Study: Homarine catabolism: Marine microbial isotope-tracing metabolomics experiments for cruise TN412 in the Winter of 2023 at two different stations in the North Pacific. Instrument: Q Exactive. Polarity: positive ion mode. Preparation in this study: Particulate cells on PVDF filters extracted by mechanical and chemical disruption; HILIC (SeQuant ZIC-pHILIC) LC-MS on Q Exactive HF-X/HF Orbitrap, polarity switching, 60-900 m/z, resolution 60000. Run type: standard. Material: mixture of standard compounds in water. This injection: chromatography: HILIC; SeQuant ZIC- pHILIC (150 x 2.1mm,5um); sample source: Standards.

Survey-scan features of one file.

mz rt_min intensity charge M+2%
276.196 5.65 8.4e5 - -
338.342 5.67 9.8e5 1 4
98.072 5.75 4.3e5 - -
73.077 5.75 1.8e5 - -
101.071 5.75 1.2e5 - -
140.082 5.75 1.1e5 - -
176.092 5.76 1.2e5 - -
132.066 5.78 7.0e5 - -
76.040 5.79 3.6e5 - -
132.066 5.90 7.8e5 1 -
62.061 5.90 2.2e5 - -
96.089 5.99 3.7e5 - -
93.070 5.99 1.7e5 - -
384.072 6.01 1.5e5 1 -
104.071 6.07 1.1e6 - -
251.991 6.07 2.3e5 - -
125.071 6.07 1.6e5 - -
114.119 6.19 1.8e5 - -
104.071 6.21 1.1e6 - -
83.061 6.24 5.7e5 - -
190.014 6.25 3.2e5 - -
211.996 6.25 1.8e5 - -
140.059 6.27 2.9e5 - -
337.154 6.28 1.6e5 - -
168.033 6.30 4.5e5 - -
241.155 6.30 1.5e5 - -
127.073 6.30 1.2e5 - -
126.022 6.31 5.7e5 - -
139.052 6.31 3.5e5 - -
144.066 6.33 1.5e5 - -
196.108 6.36 4.0e5 1 -
138.055 6.39 8.1e7 1 -
83.061 6.39 8.5e5 - -
94.066 6.39 8.1e5 1 -
376.047 6.39 2.7e5 - -
124.087 6.40 3.3e5 - -
252.122 6.40 1.7e5 - -
493.166 6.42 1.7e5 - -
81.045 6.42 1.5e5 - -
360.228 6.42 1.1e5 - -
126.066 6.43 7.7e7 1 -
251.125 6.43 8.0e6 1 1
146.096 6.43 4.4e5 - -
96.089 6.43 3.9e5 - -
109.040 6.45 5.4e5 - -
119.069 6.46 3.3e5 - -
127.063 6.48 8.6e5 - -
108.056 6.48 2.7e5 - -
113.035 6.48 1.6e5 - -
373.080 6.49 2.0e5 - -
122.097 6.51 1.8e7 1 -
148.048 6.51 2.8e5 - -
105.070 6.53 3.3e7 1 -
103.055 6.53 1.7e6 1 -
247.167 6.53 5.4e5 - -
417.135 6.53 2.8e5 - -
144.081 6.53 1.9e5 - -
247.155 6.53 1.3e5 - -
118.065 6.54 3.7e6 - -
123.041 6.54 6.4e5 - -
95.050 6.54 1.2e5 - -
91.042 6.56 1.2e5 - -
478.147 6.59 1.1e5 - -
107.077 6.60 1.1e5 - -
372.077 6.63 1.4e6 - -
234.077 6.63 8.5e5 1 -
239.139 6.65 9.9e5 1 -
114.092 6.65 4.0e5 - -
250.051 6.65 1.9e5 - -
225.207 6.70 1.3e5 - -
149.023 6.90 3.2e5 - -
354.051 6.90 2.9e5 - -
312.041 6.94 1.7e5 - -
113.109 6.96 1.5e5 - -
113.109 7.04 1.5e5 - -
144.066 7.07 2.0e5 - -
122.097 7.13 9.9e5 - -
99.056 7.13 1.2e5 - -
175.002 7.17 3.3e5 - -
113.110 7.17 1.5e5 - -
137.046 7.19 6.5e7 1 -
182.104 7.19 1.5e6 1 -
295.066 7.19 6.5e5 - -
273.084 7.19 1.9e5 - -
119.036 7.20 2.3e5 - -
110.035 7.20 2.2e5 - -
138.043 7.23 9.4e5 - -
159.028 7.25 1.8e6 1 -
240.109 7.25 4.0e5 - -
198.099 7.25 2.8e5 - -
139.050 7.25 1.4e5 - -
146.980 7.25 1.4e5 - -
88.076 7.26 3.6e5 - -
123.056 7.28 1.2e5 - -
62.061 7.45 4.0e5 - -
274.057 7.45 1.1e5 - -
118.065 7.46 1.4e6 - -
105.074 7.46 1.2e5 - -
255.091 7.49 4.1e5 - -
401.125 7.49 3.6e5 - -
151.144 7.55 6.0e5 1 -
384.109 7.55 1.7e5 - -
326.056 7.55 1.7e5 - -
76.076 7.57 1.7e7 1 -
134.033 7.65 4.8e5 - -
245.076 7.66 1.2e5 - -
112.051 7.68 9.2e7 1 -
223.094 7.68 8.9e6 1 -
113.048 7.68 1.1e6 1 -
94.041 7.68 4.4e5 - -
362.031 7.68 2.5e5 - -
224.091 7.68 1.9e5 - -
132.102 7.69 5.2e6 1 -
86.097 7.69 1.3e6 1 -
95.025 7.69 8.7e5 1 -
244.112 7.69 3.1e5 - -
382.083 7.71 1.9e5 - -
236.124 7.71 1.5e5 - -
323.138 7.72 1.3e5 - -
126.066 7.74 7.1e5 - -
105.070 7.74 3.9e5 - -
94.046 7.74 3.0e5 - -
100.113 7.80 1.8e5 - -
312.041 7.84 1.6e5 - -
105.070 7.87 4.5e5 - -
541.148 7.90 3.6e5 1 12
171.113 7.92 2.1e6 1 -
250.051 7.92 1.9e5 - -
98.072 7.94 1.2e6 - -
150.077 7.94 6.4e5 - -
73.077 7.94 5.3e5 - -
112.087 7.94 4.2e5 - -
124.087 7.94 3.4e5 - -
124.041 7.94 3.3e5 - -
110.072 7.94 2.6e5 - -
95.061 7.94 2.0e5 - -
75.056 7.94 2.0e5 - -
87.092 7.94 1.7e5 - -
102.128 7.94 1.6e5 - -
99.056 7.94 1.6e5 - -
580.040 7.94 1.5e5 - -
100.025 7.94 1.5e5 - -
165.114 7.94 1.4e5 - -
434.082 7.94 1.2e5 - -
330.060 7.95 6.8e6 1 -
76.040 8.01 4.0e5 - -
105.074 8.03 1.4e5 - -
118.050 8.04 4.3e5 - -
118.086 8.07 1.1e8 1 -
119.083 8.09 3.9e5 - -
176.139 8.10 3.2e5 - -
204.123 8.10 1.6e5 - -
124.039 8.18 2.5e6 - -
412.131 8.21 1.2e5 - -
152.057 8.22 2.9e7 1 -
268.104 8.22 8.0e6 1 1
290.086 8.22 2.2e6 1 -
135.030 8.22 5.8e5 1 -
153.054 8.22 5.4e5 1 -
306.060 8.22 5.1e5 1 10
96.045 8.22 4.9e5 - -
186.061 8.22 4.0e5 1 -
119.061 8.22 3.9e5 - -
102.092 8.22 2.1e5 - -
535.201 8.22 1.9e5 - -
185.027 8.22 1.6e5 - -
557.183 8.24 3.1e5 1 -
267.093 8.24 2.0e5 - -
125.043 8.25 1.8e5 - -
110.035 8.25 1.4e5 - -
194.085 8.28 4.5e5 - -
105.074 8.30 1.2e5 - -
190.107 8.31 5.7e5 - -
231.098 8.31 1.6e5 - -
62.061 8.33 4.5e5 - -
113.046 8.35 1.1e5 - -
150.077 8.36 7.9e5 - -
98.072 8.36 5.0e5 - -
126.066 8.36 4.9e5 - -
105.070 8.36 3.9e5 - -
112.087 8.36 2.3e5 - -
73.077 8.36 1.8e5 - -
101.071 8.36 1.8e5 - -
97.076 8.36 1.2e5 - -
110.072 8.36 1.2e5 - -
231.028 8.41 2.3e5 1 23
397.182 8.42 2.1e5 - -
105.074 8.42 1.3e5 - -
317.104 8.47 1.2e5 - -
294.118 8.53 4.7e6 1 -
354.051 8.53 2.4e5 - -
276.108 8.54 5.8e6 1 2
316.100 8.54 9.6e5 - -
339.176 8.54 4.3e5 1 -
62.061 8.62 4.7e5 - -
150.078 8.62 1.7e5 - -
118.065 8.73 1.3e6 - -
61.040 8.75 2.7e5 - -
113.048 8.79 2.0e5 - -
267.155 8.79 1.5e5 - -
112.051 8.81 2.0e7 1 -
244.093 8.81 9.3e6 1 1
487.179 8.81 4.9e6 1 4
138.055 8.81 1.8e6 - -
266.075 8.81 8.3e5 1 -
94.046 8.81 4.0e5 - -
282.049 8.81 1.4e5 - -
509.161 8.81 1.2e5 - -
465.184 8.81 1.1e5 - -
168.066 8.82 1.7e5 - -
126.055 8.82 1.4e5 - -
204.087 8.84 2.4e6 1 -
222.097 8.84 1.4e6 1 2
186.076 8.84 1.0e6 - -
95.024 8.84 3.4e5 - -
144.066 8.85 3.6e5 - -
455.181 8.85 2.1e5 - -
94.041 8.85 1.5e5 - -
96.089 8.87 2.4e5 - -
139.058 8.87 1.5e5 - -
395.142 8.95 4.0e5 1 -
153.054 9.02 4.0e5 1 -
255.120 9.02 1.2e5 - -
152.057 9.04 2.1e7 1 -
174.039 9.04 1.3e6 1 -
197.115 9.04 2.4e5 1 -
325.088 9.04 1.6e5 - -
83.061 9.05 6.1e5 - -
122.081 9.05 4.4e5 - -
190.013 9.05 2.5e5 - -
135.030 9.05 2.4e5 - -
256.079 9.05 1.1e5 - -
118.065 9.11 1.4e6 - -
114.092 9.11 3.3e5 - -
102.092 9.13 2.2e5 - -
125.038 9.21 6.0e5 - -
275.091 9.21 2.6e5 - -
105.074 9.33 1.4e5 - -
112.051 9.34 4.1e5 - -
118.065 9.36 1.3e6 - -
162.020 9.39 1.9e5 - -
244.060 9.41 2.9e5 1 17
203.034 9.41 1.5e5 - -
140.038 9.42 5.4e6 1 5
198.124 9.42 1.1e6 1 -
154.134 9.42 3.0e5 1 -
250.051 9.42 1.3e5 - -
370.056 9.49 1.6e6 1 12
112.051 9.56 1.6e5 - -
194.118 9.56 1.2e5 - -
341.104 9.56 1.1e5 - -
118.065 9.63 1.4e6 - -
261.039 9.63 2.3e5 1 21
220.012 9.63 1.4e5 - -
104.071 9.64 2.9e6 - -
86.061 9.64 3.2e5 1 -
74.097 9.66 1.0e6 - -
88.076 9.66 3.7e5 - -
73.077 9.66 1.2e5 - -
75.056 9.66 1.1e5 - -
257.153 9.70 1.3e5 - -
212.095 9.72 2.0e7 1 -
295.129 9.72 9.3e6 1 2
284.099 9.72 6.4e6 1 -
120.081 9.72 4.4e5 1 -
114.092 9.72 3.7e5 - -
358.125 9.72 2.1e5 1 14
135.030 9.72 1.7e5 - -
307.085 9.72 1.1e5 - -
152.057 9.73 5.7e6 1 -
322.055 9.73 1.8e5 1 -
317.111 9.73 1.3e5 - -
82.014 9.75 5.7e5 - -
306.081 9.79 1.0e6 - -
388.121 9.79 1.8e5 1 -
94.046 9.89 5.0e5 - -
82.014 9.90 6.4e5 - -
125.038 9.95 8.4e5 1 -
82.014 9.96 6.1e5 - -
237.987 10.01 1.1e5 - -
87.045 10.02 3.0e6 1 -
62.061 10.02 5.3e5 - -
147.115 10.02 1.2e5 - -
146.118 10.04 3.5e7 1 -
94.546 10.07 1.1e5 - -
122.007 10.10 2.3e5 - -
142.638 10.10 1.2e5 - -
97.077 10.11 1.4e6 1 -
144.079 10.11 7.5e5 1 -
133.099 10.11 3.2e5 - -
143.082 10.13 1.0e8 1 -
132.102 10.13 7.8e7 1 -
451.115 10.13 3.1e5 - -
68.050 10.13 1.2e5 - -
101.071 10.14 1.2e5 - -
113.109 10.16 1.4e5 - -
425.177 10.22 9.8e5 1 -
92.037 10.22 5.5e5 - -
143.049 10.22 1.4e5 - -
92.037 10.31 6.3e5 - -
112.062 10.36 1.3e5 - -
63.027 10.37 3.6e5 - -
75.056 10.37 1.3e5 - -
135.047 10.39 8.7e7 1 5
786.165 10.39 7.7e5 - -
136.047 10.39 6.9e5 - -
114.092 10.39 4.3e5 - -
72.081 10.40 1.7e5 - -
447.159 10.42 1.7e5 - -
787.168 10.43 2.8e5 - -
124.087 10.45 1.8e5 - -
404.571 10.45 1.4e5 - -
178.014 10.46 1.2e5 - -
488.178 10.46 1.2e5 - -
156.033 10.48 2.5e6 1 -
293.063 10.48 3.8e5 1 6
85.029 10.48 1.4e5 - -
277.089 10.49 4.7e6 1 -
272.134 10.49 2.7e6 1 2
255.107 10.49 8.4e5 1 -
138.022 10.49 4.2e5 - -
93.055 10.49 3.1e5 - -
223.063 10.49 2.0e5 - -
260.055 10.49 1.3e5 - -
300.165 10.51 8.7e5 1 -
219.028 10.51 2.2e5 - -
358.171 10.51 1.4e5 - -
141.000 10.52 3.3e5 - -
457.112 10.55 9.8e5 1 -
83.061 10.61 4.7e5 - -
94.046 10.63 5.7e5 - -
62.061 10.63 5.1e5 - -
136.051 10.63 1.4e5 - -
92.037 10.66 5.8e5 1 -
61.040 10.71 2.5e5 - -
143.048 10.71 1.9e5 - -
367.094 10.72 8.2e5 - -
82.538 10.72 1.8e5 - -
151.042 10.74 4.0e7 1 5
79.022 10.74 3.0e6 1 7
152.042 10.74 3.6e5 - -
459.076 10.74 1.2e5 - -
142.052 10.80 1.4e5 - -
205.068 10.86 1.6e6 1 2
183.086 10.86 2.8e5 - -
309.041 10.88 4.1e5 - -
246.082 10.88 3.9e5 1 -
86.097 10.88 1.7e5 - -
340.035 10.89 4.7e5 - -
194.077 10.91 1.6e5 - -
90.055 10.92 8.1e6 1 -
113.109 10.92 1.1e5 - -
162.076 10.95 5.0e7 1 1
163.073 10.95 2.1e5 - -
170.092 10.95 1.5e5 - -
241.129 10.97 7.6e6 1 1
98.060 10.97 6.0e6 1 -
144.066 10.97 5.6e6 1 -
116.071 10.97 2.1e6 1 -
304.125 10.97 1.7e5 1 -
121.069 10.98 5.0e5 - -
242.126 10.98 1.2e5 - -
92.037 11.05 6.4e5 - -
346.055 11.11 2.0e6 1 -
450.077 11.11 1.2e5 1 -
91.055 11.15 1.3e5 - -
237.987 11.32 1.6e5 - -
97.992 11.37 3.6e5 - -
193.053 11.40 4.5e5 1 5
62.061 11.45 4.8e5 1 -
97.992 11.51 3.3e5 - -
88.076 11.55 2.5e5 - -
126.022 11.57 3.4e6 1 4
230.044 11.57 5.2e5 1 13
61.040 11.58 2.4e5 - -
288.035 11.58 1.7e5 1 29
207.028 11.58 1.2e5 - -
114.092 11.60 3.5e5 - -
189.018 11.60 2.7e5 1 -
229.088 11.62 1.2e5 2 -
62.061 11.63 4.7e5 - -
245.107 11.63 2.1e5 - -
60.064 11.63 1.4e5 - -
230.096 11.65 6.1e6 1 4
186.106 11.65 6.6e5 1 5
83.061 11.65 4.6e5 - -
127.033 11.65 1.3e5 - -
159.076 11.68 4.8e6 1 1
95.050 11.72 1.1e5 - -
74.061 11.78 4.2e5 - -
74.061 11.85 5.0e5 - -
97.992 11.85 3.8e5 - -
120.066 11.86 4.6e6 1 -
102.055 11.86 1.1e5 - -
124.087 11.91 1.3e5 - -
96.089 11.92 1.7e5 - -
97.992 12.11 4.4e5 - -
332.562 12.22 7.6e5 2 -
340.036 12.22 2.0e5 - -
90.055 12.23 4.4e6 1 -
